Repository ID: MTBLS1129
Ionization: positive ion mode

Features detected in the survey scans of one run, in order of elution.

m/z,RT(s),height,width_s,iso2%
184.072,388,9.9e3,4,-
917.593,388,8.7e3,2,-
177.957,388,7.9e3,6,-
715.894,388,5.9e3,4,-
939.566,388,5.3e3,3,33
997.587,388,2.5e4,3,15
518.775,388,7.8e3,3,-
510.286,388,6.8e3,3,-
477.778,388,5.9e3,3,-
660.535,388,4.4e3,4,-
273.667,388,4.4e3,5,-
282.652,388,3.9e3,5,-
491.310,389,1.6e4,3,-
364.263,389,1.6e4,4,-
736.917,389,1.0e4,3,-
508.285,389,7.8e3,4,-
435.224,389,7.2e3,3,-
442.535,389,5.8e3,2,-
442.312,389,5.1e3,3,-
441.047,389,4.9e3,2,-
852.478,389,4.9e3,3,-
728.932,389,4.9e3,4,-
981.610,389,4.4e3,3,-
509.284,389,4.1e3,3,-
875.587,389,2.2e4,3,14
364.259,389,1.8e4,3,-
717.941,389,1.5e4,3,-
476.747,389,1.5e4,4,-
482.584,389,1.4e4,2,-
460.500,389,1.2e4,3,-
897.558,389,1.1e4,4,28
251.152,389,1.1e4,3,-
230.638,389,9.9e3,4,-
870.491,389,9.1e3,4,-
449.785,389,9.0e3,3,-
395.254,389,7.6e3,4,-
521.326,389,6.7e3,3,-
443.673,389,4.6e3,2,-
372.345,389,4.5e3,4,-
931.503,389,4.5e3,4,58
415.193,389,4.3e3,4,-
240.622,389,4.3e3,3,-
474.229,389,2.4e4,4,-
494.218,389,1.4e4,4,44
247.630,389,1.2e4,4,-
251.149,389,1.1e4,3,-
694.889,389,1.0e4,3,-
468.256,389,8.9e3,3,-
451.211,389,8.6e3,4,-
345.168,389,3.7e3,4,-
506.275,390,1.8e4,5,-
479.299,390,1.7e4,3,-
935.513,390,4.9e3,4,-
566.315,390,4.9e3,3,-
268.127,390,3.9e3,4,-
539.240,390,1.4e4,5,-
257.601,390,1.3e4,4,-
544.231,390,6.9e3,5,-
321.215,391,1.6e4,3,-
198.941,391,1.3e4,2,-
231.908,391,8.9e3,1,-
151.035,391,7.5e3,11,-
280.097,391,7.3e3,1,-
530.324,391,8.7e3,3,-
513.280,391,4.3e3,3,-
548.372,391,1.9e4,3,-
570.355,391,1.1e4,3,-
564.300,391,5.7e3,4,-
448.341,391,5.1e3,4,-
260.136,392,1.1e4,2,-
459.245,392,6.9e3,3,-
503.293,392,1.2e4,3,-
305.663,392,7.2e3,4,-
301.610,392,4.8e3,4,-
363.319,392,4.1e3,4,-
300.992,392,7.3e3,5,14
400.304,392,5.1e3,19,-
637.267,392,3.7e3,5,-
406.272,393,1.1e4,4,-
301.140,393,4.8e3,5,-
399.175,393,7.2e3,3,-
272.933,393,4.7e3,13,-
411.094,394,1.2e4,3,18
574.311,394,6.0e3,4,-
508.299,394,4.0e3,2,-
273.166,394,3.6e3,3,-
239.966,394,6.3e3,2,-
274.656,394,5.1e3,5,-
562.243,394,8.3e3,8,-
546.278,394,7.5e3,3,-
428.335,394,3.8e3,9,-
272.936,395,4.3e3,7,-
217.104,395,3.7e3,4,-
491.289,395,3.9e3,3,-
491.282,395,4.1e3,3,-
512.306,396,7.5e3,3,-
342.336,396,7.4e3,3,-
293.610,396,7.8e3,2,-
520.234,397,9.2e3,4,45
804.549,397,5.1e3,6,-
244.149,397,4.4e3,4,-
501.231,397,4.3e3,4,-
292.300,397,2.1e4,4,-
507.329,397,1.5e4,3,-
446.304,397,6.6e3,4,-
504.282,397,5.2e3,2,-
326.378,397,4.2e3,3,-
390.277,397,4.1e3,4,-
258.130,397,4.1e3,13,-
483.287,397,2.3e4,3,-
725.554,397,2.1e4,4,10
482.234,397,1.8e4,4,-
464.818,397,1.8e4,3,-
443.249,397,1.2e4,5,-
270.609,397,1.1e4,3,-
565.255,397,9.8e3,5,-
441.207,397,8.7e3,3,-
310.309,397,7.6e3,4,-
965.562,397,6.5e3,3,20
489.361,397,6.4e3,35,-
502.764,397,4.5e3,4,-
465.815,397,4.2e3,3,-
365.303,397,3.9e3,3,-
832.584,397,3.8e3,21,-
806.564,397,3.7e3,16,-
243.644,398,1.2e4,4,-
528.339,398,8.1e3,3,-
586.326,398,6.5e3,3,-
505.318,398,6.4e3,3,-
592.329,398,6.1e3,4,-
508.608,398,4.1e3,3,-
471.332,398,3.7e3,26,-
525.305,398,1.2e4,9,-
780.517,398,5.9e3,4,-
511.279,398,5.7e3,1,-
525.817,398,4.6e3,3,-
655.324,398,3.8e3,2,-
414.357,399,1.3e4,3,-
548.609,399,8.9e3,2,-
632.322,399,8.6e3,4,-
253.633,399,8.0e3,4,-
440.410,399,7.2e3,3,-
335.639,399,4.4e3,3,-
285.674,399,4.1e3,3,-
490.286,399,8.9e3,4,-
343.285,399,4.3e3,12,-
490.291,400,8.5e3,3,-
463.213,400,3.6e3,4,-
736.482,400,7.5e3,4,-
274.656,401,1.8e4,3,-
143.996,401,1.6e4,31,-
255.945,401,9.1e3,31,-
369.353,401,1.7e4,5,-
184.003,401,7.0e3,22,-
594.306,401,5.5e3,3,-
692.458,402,7.3e3,4,-
151.096,402,6.6e3,4,-
349.295,402,1.3e4,4,-
343.223,402,6.1e3,3,-
372.279,402,5.1e3,3,-
350.326,403,1.9e4,4,-
270.605,403,7.4e3,3,-
570.245,403,5.9e3,4,-
464.703,403,2.1e4,3,-
292.300,403,1.4e4,5,-
293.611,403,7.5e3,4,-
464.818,403,4.4e3,3,-
522.229,403,3.7e3,4,-
483.288,404,9.9e3,3,-
483.787,404,5.5e3,4,-
632.217,404,3.9e3,5,-
228.233,404,1.0e4,3,-
441.205,404,6.5e3,4,-
678.477,404,4.4e3,5,-
648.432,404,6.8e3,4,-
474.296,404,1.2e4,5,-
245.635,404,1.0e4,6,-
490.259,404,7.0e3,3,-
447.216,405,4.5e3,5,-
634.452,405,5.9e3,5,-
426.356,405,4.3e3,5,-
125.086,406,5.4e3,17,-
604.406,406,5.2e3,5,-
494.322,406,1.4e4,5,-
590.426,406,7.7e3,5,-
239.966,406,6.6e3,3,-
331.262,406,5.3e3,5,-
232.927,406,4.9e3,28,-
128.019,407,8.2e3,31,-
523.233,407,6.9e3,6,-
313.273,407,8.3e3,7,-
546.399,408,7.2e3,5,-
507.269,408,5.7e3,6,-
677.342,408,4.7e3,3,25
512.310,408,2.0e4,3,6
485.233,408,1.1e4,3,-
528.277,408,1.0e4,3,-
490.557,408,5.4e3,2,-
560.381,408,4.8e3,4,-
272.933,408,4.4e3,15,-
